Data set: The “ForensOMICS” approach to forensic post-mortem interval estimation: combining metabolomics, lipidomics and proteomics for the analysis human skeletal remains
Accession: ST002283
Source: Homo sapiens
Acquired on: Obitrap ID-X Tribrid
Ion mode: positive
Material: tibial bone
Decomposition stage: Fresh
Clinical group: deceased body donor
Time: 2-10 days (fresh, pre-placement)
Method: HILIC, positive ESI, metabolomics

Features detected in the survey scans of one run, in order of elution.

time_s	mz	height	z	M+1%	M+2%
296	245.124	1.2e5	-	-	-
296	218.138	1.1e5	-	-	-
296	230.113	9.7e4	-	-	-
296	136.087	9.3e4	-	-	-
297	252.095	2.6e5	1	14	-
297	279.170	2.2e5	-	-	-
297	131.081	1.5e5	-	-	-
297	184.063	1.5e5	-	-	-
297	290.182	7.0e4	-	-	-
297	139.086	6.5e4	-	-	-
297	313.150	6.0e4	-	-	-
297	352.159	6.4e4	-	-	-
298	351.163	3.0e5	-	-	-
298	187.107	9.7e4	-	-	-
300	721.505	9.4e4	-	-	-
300	385.172	8.4e4	-	-	-
300	622.103	8.3e4	-	-	-
301	126.055	4.2e5	-	-	-
301	143.117	1.2e5	-	-	-
301	270.144	2.0e5	-	-	-
301	297.155	1.6e5	1	16	-
301	319.137	1.2e5	-	-	-
301	257.113	9.7e4	-	-	-
301	342.213	6.3e4	-	-	-
302	355.208	1.2e5	-	-	-
302	141.102	6.9e4	-	-	-
302	328.197	6.7e4	-	-	-
302	285.155	7.5e4	-	-	-
304	449.211	1.4e5	-	-	-
304	307.138	1.2e5	-	-	-
304	267.144	7.9e4	-	-	-
304	292.126	6.9e4	-	-	-
304	478.190	2.6e5	1	23	-
304	514.226	2.3e5	-	-	-
304	427.229	1.8e5	1	19	-
304	400.219	7.7e4	-	-	-
304	283.139	6.7e4	-	-	-
305	456.208	1.8e5	1	34	-
305	475.218	9.6e4	-	-	-
305	324.155	8.6e4	-	-	-
305	383.192	6.3e4	-	-	-
305	137.039	1.6e5	-	-	-
305	422.201	6.8e4	-	-	-
306	175.001	8.6e4	-	-	-
306	258.952	6.2e4	-	-	-
307	295.065	2.8e5	-	-	-
307	726.522	3.8e5	-	-	-
307	835.584	3.0e5	-	-	-
307	138.042	3.0e5	-	-	-
307	709.945	2.1e5	-	-	-
307	592.418	1.8e5	-	-	-
307	552.685	1.8e5	-	-	-
307	800.057	1.6e5	-	-	-
307	173.462	1.6e5	-	-	-
307	341.181	1.5e5	-	-	-
307	822.070	1.4e5	-	-	-
307	731.959	1.3e5	-	-	-
307	596.377	1.3e5	-	-	-
307	181.009	1.2e5	-	-	-
307	250.104	1.1e5	-	-	-
307	597.749	1.1e5	-	-	-
307	511.326	1.1e5	2	41	-
307	593.086	1.0e5	-	-	-
307	508.456	9.8e4	-	-	-
307	611.387	9.5e4	-	-	-
307	858.600	9.1e4	-	-	-
307	923.637	9.1e4	-	-	-
307	841.521	8.9e4	-	-	-
307	651.455	8.9e4	-	-	-
307	538.297	8.7e4	-	-	-
307	325.150	8.6e4	-	-	-
307	555.854	8.3e4	-	-	-
307	622.395	8.3e4	-	-	-
307	607.763	8.2e4	-	-	-
307	363.163	7.9e4	-	-	-
307	550.919	7.9e4	-	-	-
307	886.049	7.1e4	-	-	-
307	185.139	6.8e4	-	-	-
307	848.512	6.4e4	-	-	-
307	945.650	6.2e4	2	75	-
307	815.075	6.2e4	-	-	-
307	624.956	6.1e4	-	-	-
307	515.229	5.9e4	-	-	-
308	605.303	8.0e4	-	-	-
309	137.049	1.8e5	-	-	-
309	272.086	1.0e5	-	-	-
310	173.459	1.4e5	-	-	-
311	393.209	1.0e5	-	-	-
311	192.113	7.4e4	-	-	-
311	349.183	7.1e4	-	-	-
311	228.121	6.5e4	-	-	-
311	114.412	9.4e4	-	-	-
312	235.973	1.6e5	-	-	-
312	249.106	3.3e5	-	-	-
312	483.878	1.1e5	-	-	-
312	965.716	7.4e4	-	-	-
312	508.993	7.2e4	-	-	-
313	667.980	4.1e5	-	-	-
313	174.123	2.2e5	-	-	-
313	572.431	1.9e5	-	-	-
313	857.597	1.8e5	-	-	-
313	289.046	1.6e5	-	-	-
313	384.199	1.3e5	-	-	-
313	113.724	1.2e5	-	-	-
313	114.410	1.2e5	-	-	-
313	583.075	8.7e4	-	-	-
313	291.044	7.0e4	-	-	-
313	651.120	6.9e4	-	-	-
313	254.113	6.1e4	-	-	-
313	271.139	3.3e5	1	17	-
313	293.121	2.9e5	1	14	-
313	904.691	2.8e5	-	-	-
313	770.549	2.8e5	-	-	-
313	577.743	2.6e5	-	-	-
313	799.556	2.4e5	-	-	-
313	814.576	2.4e5	-	-	-
313	778.045	2.1e5	-	-	-
313	538.010	2.1e5	-	-	-
313	643.907	2.0e5	-	-	-
313	523.000	2.0e5	3	79	-
313	607.094	1.8e5	-	-	-
313	580.428	1.8e5	-	-	-
313	599.379	1.8e5	2	83	-
313	734.520	1.8e5	-	-	-
313	836.588	1.8e5	-	-	-
313	621.893	1.7e5	-	-	-
313	612.503	1.6e5	-	-	-
313	821.569	1.6e5	-	-	-
313	622.104	1.5e5	-	-	-
313	832.635	1.5e5	-	-	-
313	204.122	1.5e5	-	-	-
313	151.144	1.5e5	-	-	-
313	581.702	1.4e5	-	-	-
313	640.535	1.4e5	-	-	-
313	253.129	1.4e5	-	-	-
313	194.117	1.3e5	-	-	-
313	819.509	1.3e5	-	-	-
313	788.608	1.3e5	-	-	-
313	705.011	1.3e5	-	-	-
313	578.413	1.2e5	-	-	-
313	866.097	1.1e5	-	-	-
313	784.488	9.6e4	-	-	-
313	924.138	9.6e4	-	-	-
313	555.854	9.3e4	-	-	-
313	553.020	8.9e4	-	-	-
313	921.690	8.8e4	-	-	-
313	842.024	8.1e4	-	-	-
313	877.663	7.7e4	-	-	-
313	729.591	6.9e4	-	-	-
313	437.235	6.0e4	-	-	-
313	651.789	5.8e4	-	-	-
316	344.193	7.0e4	-	-	-
316	554.392	6.7e4	-	-	-
316	612.425	6.0e4	-	-	-
317	689.992	4.2e5	1	16	-
317	235.201	4.2e5	1	10	-
317	173.092	2.2e5	1	13	-
317	905.695	1.0e5	-	-	-
317	844.083	9.8e4	-	-	-
317	621.769	9.1e4	-	-	-
317	773.616	7.9e4	-	-	-
317	614.482	5.9e4	-	-	-
318	214.118	3.3e5	-	-	-
318	860.665	2.6e5	-	-	-
318	173.460	2.6e5	-	-	-
318	592.753	2.0e5	-	-	-
318	687.933	1.9e5	2	43	-
318	493.984	1.8e5	-	-	-
318	800.058	1.8e5	-	-	-
318	118.086	1.8e5	-	-	-
318	482.405	1.7e5	1	34	-
318	558.416	1.4e5	-	-	-
318	389.257	1.3e5	-	-	-
318	536.402	1.3e5	-	-	-
318	521.334	1.3e5	-	-	-
318	596.712	1.3e5	3	71	-
318	797.998	1.3e5	2	48	-
318	778.546	1.2e5	-	-	-
318	594.946	1.2e5	-	-	-
318	483.878	1.1e5	-	-	-
318	880.613	1.1e5	-	-	-
318	552.482	9.9e4	1	35	-
318	127.086	9.8e4	-	-	-
318	568.477	9.6e4	1	36	-
318	514.390	9.4e4	-	-	-
318	397.172	9.3e4	-	-	-
318	452.394	9.0e4	-	-	-
318	512.415	8.4e4	-	-	-
318	102.127	7.5e4	-	-	-
318	567.695	7.5e4	-	-	-
318	204.134	7.4e4	-	-	-
318	139.123	7.2e4	-	-	-
318	492.816	7.0e4	-	-	-
318	261.130	6.7e4	-	-	-
318	408.368	6.6e4	-	-	-
318	653.413	6.6e4	-	-	-
318	641.538	6.4e4	-	-	-
318	624.956	6.4e4	-	-	-
318	627.769	6.3e4	-	-	-
318	513.818	6.2e4	-	-	-
318	390.175	6.1e4	-	-	-
318	666.130	6.0e4	3	76	-
318	305.302	5.9e4	-	-	-
318	722.508	5.8e4	-	-	-
318	197.092	9.1e4	-	-	-
319	144.982	1.9e5	-	-	-
319	226.079	8.5e4	-	-	-
319	236.100	7.1e4	-	-	-
319	644.408	6.3e4	-	-	-
320	721.505	8.9e4	-	-	-
321	523.668	7.9e4	-	-	-
321	171.076	6.6e4	-	-	-
322	315.166	8.3e4	-	-	-
322	495.813	7.1e4	-	-	-
322	247.143	1.8e5	1	15	-
323	104.109	1.9e5	-	-	-
323	337.148	1.2e5	-	-	-
323	121.064	9.4e4	-	-	-
323	201.134	1.1e5	-	-	-
324	323.132	7.0e4	-	-	-
324	105.104	2.0e5	-	-	-
324	173.460	1.7e5	-	-	-
324	298.139	1.3e5	-	-	-
324	204.134	7.1e4	-	-	-
324	525.042	6.7e4	-	-	-
324	612.760	6.3e4	-	-	-
326	837.089	5.9e4	-	-	-
326	103.806	1.9e5	-	-	-
326	582.036	1.1e5	-	-	-
326	104.092	9.2e4	-	-	-
327	243.183	7.9e4	-	-	-
328	364.159	4.0e5	-	-	-
328	104.407	3.2e5	-	-	-
328	948.717	3.0e5	-	-	-
328	426.235	3.0e5	-	-	-
328	548.392	2.9e5	-	-	-
328	611.053	2.8e5	-	-	-
328	537.676	2.7e5	-	-	-
328	268.103	2.2e5	-	-	-
328	187.126	2.2e5	-	-	-
328	104.408	1.3e5	-	-	-
328	429.245	7.3e4	-	-	-
329	448.216	1.1e5	-	-	-
330	104.113	3.3e5	-	-	-
331	513.386	3.9e5	-	-	-
331	816.640	3.8e5	-	-	-
331	772.613	3.6e5	-	-	-
331	572.431	3.4e5	2	39	-
331	749.038	3.4e5	-	-	-
331	652.410	3.3e5	-	-	-
331	860.666	3.3e5	-	-	-
331	775.483	3.1e5	2	114	-
331	709.443	3.1e5	-	-	-
331	608.385	3.0e5	-	-	-
331	342.177	2.9e5	-	-	-
331	696.436	2.9e5	-	-	-
331	771.049	2.9e5	-	-	-
331	753.972	2.9e5	-	-	-
331	799.556	2.8e5	-	-	-
331	103.808	2.8e5	-	-	-
331	104.120	2.8e5	-	-	-
331	876.660	2.8e5	-	-	-
331	836.587	2.7e5	-	-	-
331	640.535	2.7e5	-	-	-
331	821.569	2.7e5	2	98	-
331	552.351	2.6e5	-	-	-
331	690.494	2.6e5	-	-	-
331	578.413	2.3e5	-	-	-
331	902.126	2.3e5	-	-	-
331	567.361	2.2e5	-	-	-
331	533.339	2.1e5	-	-	-
331	920.687	2.0e5	-	-	-
331	583.408	1.9e5	-	-	-
331	570.457	1.9e5	-	-	-
331	964.713	1.8e5	-	-	-
331	367.197	1.7e5	-	-	-
331	468.389	1.5e5	-	-	-
332	338.143	9.7e4	-	-	-
332	325.150	8.7e4	-	-	-
333	146.081	1.3e5	-	-	-
333	308.121	5.9e4	-	-	-
333	563.067	2.5e5	3	84	-
333	533.717	1.9e5	-	-	-
333	438.378	1.5e5	-	-	-
333	580.429	1.4e5	-	-	-
333	549.061	1.2e5	-	-	-
333	901.623	1.2e5	-	-	-
333	594.946	1.2e5	-	-	-
333	171.124	1.0e5	-	-	-
333	885.548	9.3e4	-	-	-
333	299.134	8.0e4	-	-	-
333	877.663	7.1e4	-	-	-
335	217.081	8.6e4	-	-	-
335	160.133	2.1e5	-	-	-
335	270.108	8.8e4	-	-	-
335	110.071	8.2e4	-	-	-
335	393.209	6.6e4	-	-	-
336	173.092	1.2e5	-	-	-
336	309.116	1.5e5	-	-	-
336	124.075	1.2e5	-	-	-
336	524.707	1.1e5	-	-	-
336	668.982	7.6e4	-	-	-
336	550.920	6.4e4	-	-	-
336	848.514	6.1e4	1	53	-
337	104.109	3.2e5	-	-	-
337	199.071	6.3e4	-	-	-
338	194.117	1.9e5	-	-	-
338	228.134	6.2e4	-	-	-
340	233.149	1.9e5	-	-	-
340	238.079	8.6e4	-	-	-
340	173.460	1.9e5	-	-	-
341	137.045	2.5e5	-	-	-
341	563.736	1.0e5	-	-	-
341	396.187	8.9e4	-	-	-
341	534.386	7.9e4	-	-	-
341	945.649	6.2e4	-	-	-
342	858.099	2.5e5	1	16	-
342	505.890	2.2e5	-	-	-
342	128.081	1.7e5	-	-	-
342	832.634	1.6e5	-	-	-
342	638.971	1.4e5	-	-	-
342	413.214	1.2e5	-	-	-
342	554.058	1.1e5	-	-	-
342	316.197	1.1e5	-	-	-
342	196.144	1.1e5	-	-	-
342	552.482	1.1e5	-	-	-
342	568.477	1.0e5	-	-	-
342	924.138	1.0e5	-	-	-
342	498.267	9.0e4	-	-	-
342	540.446	8.5e4	-	-	-
342	583.743	8.2e4	-	-	-
342	665.796	7.9e4	-	-	-
342	965.716	7.9e4	-	-	-
342	779.047	6.3e4	-	-	-
342	125.071	6.3e4	-	-	-
342	394.172	6.1e4	-	-	-
342	442.229	5.9e4	-	-	-
343	627.435	6.3e4	-	-	-
344	368.193	4.0e5	1	23	-
344	275.074	2.9e5	-	-	-
344	413.250	1.3e5	-	-	-
344	341.181	8.1e4	-	-	-
344	152.058	5.9e4	-	-	-
345	173.461	3.8e5	-	-	-
345	390.175	3.4e5	1	17	-
345	800.057	2.0e5	-	-	-
345	721.505	1.6e5	-	-	-
345	526.430	1.6e5	1	20	-
345	305.156	1.3e5	-	-	-
345	214.118	9.0e4	-	-	-
345	735.022	8.6e4	-	-	-
345	789.611	8.1e4	-	-	-
345	569.068	6.8e4	-	-	-
345	424.363	6.5e4	-	-	-
345	672.410	6.4e4	-	-	-
345	436.399	6.3e4	-	-	-
346	157.108	2.4e5	-	-	-
346	194.128	1.7e5	-	-	-
346	426.246	1.6e5	-	-	-
346	404.190	8.6e4	-	-	-
347	601.940	4.2e5	2	49	-
347	660.484	4.1e5	-	-	-
347	857.597	2.7e5	-	-	-
347	836.086	2.7e5	-	-	-
347	535.901	2.6e5	-	-	-
347	326.377	2.4e5	-	-	-
347	668.481	2.4e5	-	-	-
347	304.299	2.2e5	1	20	-
347	190.118	2.2e5	-	-	-
347	880.112	1.8e5	-	-	-
347	607.093	1.7e5	-	-	-
347	684.561	1.7e5	1	48	-
347	528.405	1.7e5	-	-	-
347	491.875	1.5e5	-	-	-
347	843.582	1.4e5	1	56	-
347	949.721	1.4e5	-	-	-
347	744.582	1.4e5	-	-	-
347	382.208	1.3e5	-	-	-
347	636.445	1.3e5	-	-	-
347	688.434	1.2e5	-	-	-
347	621.769	1.2e5	-	-	-
347	356.192	1.2e5	-	-	-
347	583.074	1.1e5	-	-	-
347	496.420	1.1e5	-	-	-
347	349.183	1.1e5	-	-	-
347	946.152	1.0e5	-	-	-
347	593.087	1.0e5	-	-	-
347	622.440	9.8e4	-	-	-
347	888.110	9.8e4	-	-	-
347	690.996	9.6e4	-	-	-
347	616.958	9.5e4	-	-	-
347	865.595	9.5e4	-	-	-
347	627.101	9.5e4	-	-	-
347	400.219	9.5e4	-	-	-
347	902.626	9.1e4	-	-	-
347	646.969	9.1e4	-	-	-
347	612.503	9.0e4	-	-	-
347	863.534	9.0e4	-	-	-
347	822.572	8.8e4	-	-	-
347	452.394	8.6e4	-	-	-
